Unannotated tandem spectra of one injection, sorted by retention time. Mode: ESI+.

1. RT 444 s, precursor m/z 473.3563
85.104=7 89.064=28 117.095=10 133.090=24 161.069=7 177.117=11 183.221=8 207.062=10 233.080=8 251.087=19 277.104=10 450.300=17 471.345=12 473.359=1000

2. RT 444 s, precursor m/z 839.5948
133.090=8 835.639=6 836.645=5 839.595=1000

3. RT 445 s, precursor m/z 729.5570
85.104=125 89.062=549 113.136=55 117.094=92 127.152=65 133.090=1000 134.093=63 175.100=59 177.117=473 183.216=141 221.144=75 227.243=52 271.271=49 315.301=78

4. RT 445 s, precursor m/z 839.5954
89.063=6 133.089=13 177.117=5 501.272=7 836.648=5 839.595=1000

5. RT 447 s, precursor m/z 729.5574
85.104=142 87.047=65 89.063=519 99.120=67 113.135=54 117.095=96 133.089=1000 134.093=70 175.102=82 177.117=514 183.216=167 221.144=114 271.270=92 315.299=93

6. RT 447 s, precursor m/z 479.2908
85.104=73 89.063=144 133.090=257 137.004=419 177.117=115 191.016=137 200.999=79 219.012=1000 220.016=116 237.022=95 275.077=95 283.183=94 293.086=90 349.152=64

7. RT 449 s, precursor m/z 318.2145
149.064=354 150.067=258 161.070=165 163.033=174 181.044=133 183.084=144 205.096=146 207.059=369 227.110=133 233.075=301 251.087=347 277.104=329 296.201=122 318.217=1000

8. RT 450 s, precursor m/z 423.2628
134.988=116 152.999=458 162.984=348 180.995=1000 181.998=41 199.006=149 237.059=42

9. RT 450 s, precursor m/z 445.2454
179.073=68 259.041=57 315.106=67 333.117=43 389.181=92 443.347=1000 445.246=206

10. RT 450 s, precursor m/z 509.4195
71.089=111 85.104=208 89.063=896 133.090=1000 177.118=384 180.996=94 183.216=84 296.201=956 296.704=317 327.211=136 341.316=153 367.094=111 441.170=95 507.322=195

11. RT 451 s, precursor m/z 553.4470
71.090=93 85.104=250 89.063=875 90.065=60 113.135=76 127.151=57 133.090=1000 134.093=136 177.117=481 180.995=62 183.219=88 318.213=100 340.229=346 340.731=120

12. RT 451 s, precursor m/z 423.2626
134.988=107 152.999=475 162.984=367 180.995=1000 181.998=41 199.005=153 237.058=39

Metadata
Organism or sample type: Homo sapiens
MS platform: maXis
Preparation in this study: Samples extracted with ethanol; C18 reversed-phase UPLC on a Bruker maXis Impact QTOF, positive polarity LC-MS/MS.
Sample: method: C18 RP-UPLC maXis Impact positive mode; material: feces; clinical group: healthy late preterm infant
